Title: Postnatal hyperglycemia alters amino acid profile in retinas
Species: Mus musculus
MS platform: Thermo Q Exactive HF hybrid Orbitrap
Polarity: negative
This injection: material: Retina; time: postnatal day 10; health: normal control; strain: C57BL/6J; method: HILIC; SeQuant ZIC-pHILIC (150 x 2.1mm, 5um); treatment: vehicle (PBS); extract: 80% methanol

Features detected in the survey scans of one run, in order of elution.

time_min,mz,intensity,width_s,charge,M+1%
10.20,236.9622,1.7e5,10,-,-
10.20,245.0063,1.5e5,22,-,-
10.20,330.9184,1.4e5,11,1,25
10.20,130.9561,1.4e5,16,-,-
10.20,252.8836,1.3e5,14,-,-
10.20,254.8815,1.2e5,14,-,-
10.20,134.8649,1.1e5,30,-,-
10.20,226.9351,1.1e5,16,-,-
10.20,286.9116,1.0e5,16,-,-
10.20,176.8250,9.1e4,9,-,-
10.20,418.1118,9.0e4,13,1,15
10.20,161.0080,9.0e4,17,-,-
10.20,312.9079,8.4e4,14,1,31
10.20,372.0119,8.3e4,7,-,-
10.20,370.0140,7.6e4,9,-,-
10.20,152.8826,7.4e4,16,-,-
10.20,209.9335,7.2e4,17,1,19
10.20,150.8855,7.0e4,17,-,-
10.20,244.0224,6.6e4,15,-,-
10.20,288.9086,4.4e4,16,-,-
10.20,270.7976,4.0e4,14,-,-
10.20,228.9315,3.5e4,16,-,-
10.20,108.9362,3.4e4,22,-,-
10.20,176.0553,3.3e4,15,-,-
10.20,270.9279,2.8e4,10,-,-
10.20,269.0139,2.5e4,7,-,-
10.20,462.0613,2.5e4,9,-,-
10.20,311.9115,2.3e4,13,-,-
10.20,70.9448,2.2e4,9,-,-
10.20,464.0591,2.0e4,9,-,-
10.20,268.9299,2.0e4,14,-,-
10.20,212.9277,1.9e4,21,-,-
10.20,212.8861,1.9e4,16,-,-
10.20,230.0662,1.8e4,14,-,-
10.20,185.0212,1.7e4,13,-,-
10.23,96.9516,1.2e5,14,-,-
10.23,114.0297,9.5e4,14,-,-
10.23,246.0567,5.5e4,20,-,-
10.23,268.8006,5.2e4,14,-,-
10.23,132.9531,4.7e4,16,-,-
10.23,154.8680,4.2e4,11,-,-
10.23,146.8656,3.9e4,10,-,-
10.23,144.8685,3.6e4,10,-,-
10.23,266.8036,3.1e4,14,-,-
10.23,232.9241,2.8e4,13,-,-
10.23,246.0195,2.7e4,14,-,-
10.23,126.9024,2.6e4,14,-,-
10.23,89.0083,2.5e4,19,-,-
10.23,212.8386,2.5e4,16,-,-
10.23,294.9930,2.5e4,13,-,-
10.23,258.9205,2.4e4,13,-,-
10.23,276.9311,2.0e4,10,-,-
10.23,319.0032,1.8e4,20,-,-
10.23,157.0001,1.8e4,14,-,-
10.23,336.8982,1.8e4,16,-,-
10.23,204.8244,1.7e4,9,-,-
10.26,242.0334,1.2e5,14,-,-
10.26,136.8620,1.1e5,21,-,-
10.26,260.9974,1.1e5,10,-,-
10.26,262.9954,1.1e5,10,-,-
10.26,256.0491,9.9e4,43,-,-
10.26,152.8709,6.2e4,13,-,-
10.26,98.9834,4.7e4,15,-,-
10.26,210.8415,4.6e4,15,-,-
10.26,100.9699,2.8e4,17,-,-
10.26,248.0537,2.0e4,20,-,-
10.26,72.9419,1.8e4,11,-,-
10.26,262.7835,1.8e4,10,-,-
10.26,135.8937,1.8e4,10,-,-
10.28,134.8935,1.4e5,15,-,-
10.28,206.0298,1.3e5,15,-,-
10.28,98.9480,7.6e4,10,-,-
10.28,167.8357,7.0e4,21,-,-
10.28,247.0034,5.0e4,21,-,-
10.28,136.8905,4.6e4,11,-,-
10.28,158.0326,3.4e4,14,-,-
10.28,310.9273,3.2e4,12,-,-
10.28,130.0498,3.2e4,15,-,-
10.28,112.0109,2.5e4,46,-,-
10.28,189.0759,2.3e4,17,-,-
10.28,247.0398,2.3e4,10,-,-
10.28,191.0665,2.2e4,22,-,-
10.28,138.8590,2.2e4,29,-,-
10.30,174.8262,1.4e5,21,1,16
10.30,82.9529,1.4e5,10,-,-
10.30,96.9858,1.3e5,15,-,-
10.30,285.0451,7.4e4,11,-,-
10.30,173.8302,7.1e4,18,-,-
10.30,344.0750,6.7e4,10,-,-
10.30,351.0570,5.3e4,12,-,-
10.30,154.8796,3.0e4,15,-,-
10.30,346.0720,2.3e4,9,-,-
10.30,201.8011,2.2e4,21,-,-
10.30,308.9302,2.0e4,14,-,-
10.30,299.0373,1.9e4,22,-,-
10.30,261.0547,1.7e4,21,-,-
10.30,159.0651,1.7e4,25,-,-
10.30,192.0504,1.7e4,11,-,-
10.32,195.8099,1.2e5,25,-,-
10.32,74.9607,8.2e4,24,-,-
10.32,199.8041,8.1e4,25,-,-
10.32,169.8325,5.7e4,20,-,-
10.32,185.0116,4.6e4,14,-,-
10.32,89.0383,3.5e4,15,-,-
10.32,204.0037,2.8e4,11,-,-
10.32,321.0010,1.8e4,14,-,-
10.32,353.0541,1.8e4,13,-,-
10.32,371.1364,1.7e4,10,-,-
10.35,96.9508,5.8e4,13,-,-
10.37,226.9325,7.3e4,9,-,-
10.37,281.0268,5.6e4,22,-,-
10.37,274.9809,3.7e4,26,-,-
10.37,366.0570,3.4e4,11,-,-
10.37,228.9288,2.6e4,11,-,-
10.37,272.9534,2.3e4,14,-,-
10.37,274.9508,2.1e4,14,-,-
10.39,288.1197,1.2e5,20,-,-
10.39,214.9946,9.0e4,12,-,-
10.39,89.0078,2.8e4,34,-,-
10.39,239.0297,2.1e4,8,-,-
10.39,176.0376,2.0e4,14,-,-
10.41,97.0031,6.5e4,22,-,-
10.41,227.0587,5.8e4,8,-,-
10.41,124.9997,4.4e4,17,-,-
10.41,255.8217,3.0e4,7,-,-
10.41,257.8188,2.8e4,8,-,-
10.41,145.0507,2.8e4,7,-,-
10.44,179.0177,3.7e4,11,-,-
10.44,89.0384,2.7e4,29,-,-
10.44,241.0186,2.3e4,11,-,-
10.46,107.0351,1.5e5,15,-,-
10.46,93.0177,3.3e4,14,-,-
10.46,91.0388,1.9e4,7,-,-
10.46,330.0804,1.8e4,8,-,-
10.48,239.1144,6.4e4,16,-,-
10.48,203.0529,4.5e4,13,-,-
10.48,664.1182,4.3e4,14,1,20
10.48,243.0456,1.8e4,10,-,-
10.51,127.8961,4.4e4,40,-,-
10.51,344.1096,3.2e4,17,-,-
10.51,154.0264,3.0e4,13,-,-
10.51,184.9670,2.8e4,14,-,-
10.53,188.9384,5.3e4,14,-,-
10.53,211.0006,4.3e4,14,-,-
10.53,211.0829,3.1e4,18,-,-
10.53,222.9142,2.8e4,14,-,-
10.53,194.9390,2.6e4,16,-,-
10.53,221.7999,1.7e4,25,-,-
10.56,156.9420,6.3e4,16,-,-
10.56,172.0718,5.9e4,18,-,-
10.56,162.9590,5.6e4,16,-,-
10.56,122.9663,4.2e4,16,-,-
10.56,166.9564,3.6e4,16,-,-
10.56,94.9959,3.4e4,13,-,-
10.56,154.9462,2.8e4,18,-,-
10.56,173.9565,2.4e4,16,-,-
10.56,134.9719,2.1e4,14,-,-
10.58,189.0872,1.6e5,15,1,8
10.58,364.0520,3.1e4,22,-,-
10.58,217.0323,2.0e4,12,-,-
10.58,234.9830,1.7e4,14,-,-
10.61,365.0358,1.3e5,19,1,12
10.61,239.0766,9.7e4,22,-,-
10.61,94.9630,3.3e4,22,-,-
10.61,149.0443,3.2e4,20,-,-
10.61,435.1353,2.5e4,10,-,-
10.63,116.9273,2.8e4,10,-,-
10.63,431.1037,2.2e4,15,-,-
10.63,405.1246,2.0e4,13,-,-
10.63,382.0626,1.8e4,22,-,-
10.66,357.0672,1.6e5,13,1,13
10.66,282.0651,4.4e4,21,-,-
10.66,195.0005,2.7e4,13,-,-
10.66,421.1132,1.9e4,13,-,-
10.66,217.0645,1.8e4,18,-,-
10.68,236.0042,1.1e5,19,-,-
10.68,368.0374,8.3e4,12,-,-
10.68,381.0310,5.6e4,16,1,14
10.68,302.0725,3.5e4,18,-,-
10.68,253.0309,2.4e4,22,-,-
10.71,766.1091,7.3e4,15,1,30
10.71,254.6973,7.2e4,15,3,32
10.71,373.0555,5.5e4,14,-,-
10.71,192.0357,3.2e4,12,-,-
10.71,292.0161,2.4e4,12,-,-
10.71,130.0134,2.3e4,33,-,-
10.71,424.0330,1.9e4,13,-,-
10.71,327.0864,1.9e4,12,-,-
10.71,272.0229,1.7e4,14,-,-
10.73,401.0570,8.9e4,18,1,16
10.73,499.1073,4.1e4,10,-,-
10.73,538.0830,3.7e4,12,-,-
10.73,94.9959,3.3e4,48,-,-
10.73,327.0566,2.3e4,25,-,-
10.73,119.0338,2.1e4,31,-,-
10.73,396.0605,2.1e4,13,-,-
10.76,358.1353,6.7e4,12,1,13
10.76,204.0327,3.7e4,19,-,-
10.76,229.1300,3.3e4,13,-,-
10.76,347.0525,3.2e4,15,-,-
10.76,218.0775,2.8e4,21,-,-
10.76,158.0424,2.5e4,18,-,-
10.76,220.0278,2.4e4,16,-,-
10.76,91.0386,1.9e4,23,-,-
10.76,214.8321,1.8e4,25,-,-
10.76,259.0907,1.7e4,9,-,-
10.78,206.0298,1.2e5,28,-,-
10.78,298.1140,1.2e5,10,1,12
10.78,271.1021,8.2e4,9,-,-
10.78,309.1090,5.1e4,23,1,24
10.78,486.0560,2.6e4,12,-,-
10.78,383.0522,2.5e4,7,-,-
10.78,228.0636,2.3e4,15,-,-
10.78,192.9874,2.2e4,19,-,-
10.78,143.0338,1.8e4,24,-,-
10.78,174.0075,1.7e4,13,-,-
10.80,309.0937,1.6e5,13,-,-
10.80,315.0882,1.5e5,13,-,-
10.80,134.0460,4.6e4,31,-,-
10.80,232.0820,3.2e4,13,-,-
10.80,299.0374,2.4e4,15,-,-
10.80,603.1592,2.2e4,10,-,-
10.80,311.0979,1.7e4,16,-,-
10.80,157.0496,1.7e4,16,-,-
10.83,88.0542,1.4e5,6,-,-
10.83,74.0235,1.4e5,16,-,-
10.83,139.9834,1.3e5,16,-,-
10.83,202.0712,5.7e4,15,-,-
10.83,357.0461,5.4e4,21,-,-
10.83,131.0337,4.8e4,21,-,-
10.83,87.0440,4.1e4,22,-,-
10.83,322.0775,3.6e4,13,-,-
10.83,466.2042,3.4e4,12,-,-
10.83,304.0673,3.2e4,10,-,-
10.83,307.1136,3.1e4,23,-,-
10.83,477.1252,3.0e4,13,-,-
10.83,394.1466,3.0e4,8,-,-
10.83,94.9630,2.7e4,20,-,-
10.83,334.1252,2.0e4,13,-,-
10.83,272.0442,1.9e4,15,-,-
10.85,88.0534,1.4e5,7,-,-
10.85,297.0775,6.1e4,12,-,-
10.85,152.9947,2.6e4,12,-,-
10.85,160.0426,2.5e4,19,-,-
10.85,72.0079,1.9e4,15,-,-
10.85,323.0729,1.7e4,10,-,-
10.85,122.0569,1.7e4,8,-,-
10.88,125.8991,1.2e5,47,-,-
10.88,125.8979,8.1e4,48,-,-
10.88,226.0479,6.5e4,15,-,-
10.88,231.0980,5.2e4,21,-,-
10.88,124.9998,4.8e4,15,-,-
10.88,337.0896,4.7e4,12,-,-
10.88,168.0421,4.7e4,18,-,-
10.88,249.1199,2.9e4,12,-,-
10.88,167.0104,2.2e4,6,-,-
10.90,274.1770,9.4e4,15,1,15
10.90,304.0783,9.3e4,22,-,-
10.90,355.1002,5.0e4,12,-,-
10.90,154.0261,4.2e4,17,-,-
10.90,345.1049,3.4e4,12,-,-
10.90,298.0356,2.9e4,18,-,-
10.90,295.0319,2.8e4,21,-,-
10.90,309.1313,2.3e4,11,-,-
10.90,448.1935,2.3e4,12,-,-
10.90,317.1115,1.7e4,7,-,-
10.93,214.0437,9.4e4,21,-,-
10.93,165.0571,6.3e4,11,-,-
10.93,164.9807,5.6e4,14,-,-
10.93,131.0449,4.6e4,21,-,-
10.93,87.9938,3.6e4,12,-,-
10.93,154.0962,3.6e4,17,-,-
10.93,154.0272,3.5e4,18,-,-
10.93,93.0446,3.1e4,18,-,-
10.93,88.0693,2.9e4,12,-,-
10.93,411.1647,2.5e4,12,-,-
10.93,173.0445,2.5e4,27,-,-
10.95,518.2345,6.5e4,11,-,-
10.95,241.0715,5.0e4,17,-,-
10.95,155.0581,4.8e4,14,-,-
10.95,649.3045,4.4e4,12,-,-
10.95,78.9578,3.9e4,16,-,-
10.95,88.0687,3.7e4,15,-,-
10.95,341.1497,3.4e4,15,-,-
10.95,110.0711,3.1e4,18,-,-
10.95,94.9964,2.7e4,24,-,-
10.95,137.0343,2.1e4,17,-,-
10.98,114.9351,1.3e5,53,-,-
10.98,116.9333,5.8e4,65,-,-
10.98,175.1492,5.4e4,17,-,-
10.98,785.4094,5.3e4,6,-,-
10.98,92.0242,4.6e4,35,-,-
10.98,285.0215,3.2e4,12,-,-
10.98,307.0668,3.0e4,11,-,-
10.98,299.0783,2.7e4,14,-,-
10.98,235.1697,2.3e4,27,-,-
11.00,241.0113,1.6e5,17,-,-
11.00,523.2707,1.6e5,11,1,20
11.00,654.3408,1.2e5,9,1,15
11.00,145.0508,1.1e5,11,-,-
11.00,175.1502,9.7e4,22,-,-
11.00,109.0395,8.5e4,9,-,-
11.00,322.0888,6.5e4,21,-,-
11.00,131.0353,6.4e4,14,-,-
11.00,262.1285,6.3e4,11,-,-
11.00,285.1313,4.8e4,8,-,-
11.00,136.0503,4.4e4,8,-,-
11.00,310.1252,4.3e4,21,-,-
11.00,300.1197,4.3e4,15,-,-
11.00,321.1047,4.3e4,20,-,-
11.00,162.0689,3.2e4,9,-,-
11.00,120.0555,3.1e4,14,-,-
11.00,91.0289,3.1e4,21,-,-
11.00,134.0347,3.0e4,12,-,-
11.00,174.9851,2.9e4,14,-,-
11.00,133.0507,2.7e4,14,-,-
11.00,110.0348,2.6e4,25,-,-
11.00,186.9982,2.2e4,11,-,-
11.00,174.8964,2.1e4,17,-,-
11.03,97.0269,1.4e5,15,-,-
11.03,89.0362,1.2e5,15,-,-
11.03,568.2332,1.0e5,7,-,-
11.03,218.0663,1.0e5,14,-,-
11.03,96.9762,8.3e4,17,-,-
11.03,349.0410,6.5e4,12,-,-
11.03,793.1726,6.0e4,12,1,37
11.03,225.9986,2.4e4,10,-,-
11.03,830.3726,2.1e4,6,-,-
11.03,261.0543,1.8e4,11,-,-
11.05,437.1634,7.1e4,9,-,-
11.05,432.1273,7.0e4,11,-,-
11.05,540.0541,6.7e4,19,-,-
11.05,131.0678,4.1e4,17,-,-
11.05,175.0596,3.5e4,37,-,-
11.05,330.0938,1.8e4,11,-,-
11.08,186.0187,9.8e4,18,-,-
11.08,174.8559,3.2e4,10,-,-
11.08,381.1099,2.7e4,7,-,-
11.08,306.0937,2.5e4,7,-,-
11.08,366.0672,2.4e4,10,-,-
11.10,247.0388,1.0e5,15,-,-
11.10,102.0184,7.3e4,50,-,-
11.10,121.0395,7.2e4,21,-,-
11.10,386.1462,6.6e4,10,-,-
11.10,228.0805,6.5e4,16,-,-
11.10,135.0300,2.3e4,21,-,-
11.13,371.0828,1.1e5,20,-,-
11.13,238.0198,1.1e5,17,-,-
11.13,215.1142,1.1e5,13,-,-
11.13,255.0763,7.2e4,7,-,-
11.13,373.0384,7.0e4,9,-,-
11.13,562.1782,4.9e4,7,-,-
11.13,199.1695,2.9e4,24,-,-
11.13,85.9993,1.7e4,9,-,-
11.15,92.0463,1.2e5,14,-,-
11.15,113.0232,1.2e5,17,-,-
11.15,322.0209,1.1e5,11,-,-
11.15,201.0203,1.0e5,18,-,-
11.15,125.0166,9.4e4,13,-,-
11.15,277.0583,5.2e4,9,-,-
11.15,230.9817,4.5e4,6,-,-
11.15,511.1603,3.4e4,5,-,-
11.15,148.0427,2.0e4,10,-,-
11.17,253.0017,6.8e4,21,-,-
11.17,278.0016,3.8e4,16,-,-
11.20,350.0488,1.1e5,12,-,-
11.20,86.9928,2.4e4,9,-,-
11.20,91.0386,2.0e4,24,-,-
11.23,164.0704,3.5e4,20,-,-
11.23,226.2697,3.1e4,13,-,-
11.23,207.0138,2.8e4,9,-,-
11.25,249.0545,5.7e4,15,-,-
11.27,123.9060,7.8e4,6,-,-
11.27,505.1063,7.1e4,16,-,-
11.27,299.0313,5.7e4,16,-,-
11.27,222.8595,5.1e4,39,-,-
11.27,110.0071,3.6e4,10,-,-
11.30,364.0884,1.6e5,10,-,-
11.30,550.0691,1.4e5,10,-,-
11.30,123.9552,1.3e5,10,-,-
11.30,231.0617,8.9e4,15,-,-
11.30,365.1349,8.4e4,15,-,-
11.30,675.0839,8.0e4,5,-,-
11.30,197.9745,7.4e4,25,-,-
11.30,482.1086,5.6e4,15,-,-
11.30,279.3444,4.6e4,12,-,-
11.33,379.0686,1.4e5,10,-,-
11.33,124.0232,9.0e4,17,-,-
11.33,375.0373,8.2e4,13,-,-
11.33,144.0766,6.2e4,19,-,-
11.33,123.6268,5.3e4,8,-,-
11.33,186.9989,5.2e4,19,-,-
11.33,69.8358,2.8e4,50,-,-
11.36,106.9796,1.4e5,19,-,-
11.36,521.0333,1.2e5,15,-,-
11.36,520.1059,8.8e4,14,-,-
11.36,128.0061,8.6e4,18,-,-
11.36,353.5406,5.4e4,34,-,-
11.36,152.5353,4.7e4,12,-,-
11.36,100.5635,4.7e4,16,-,-
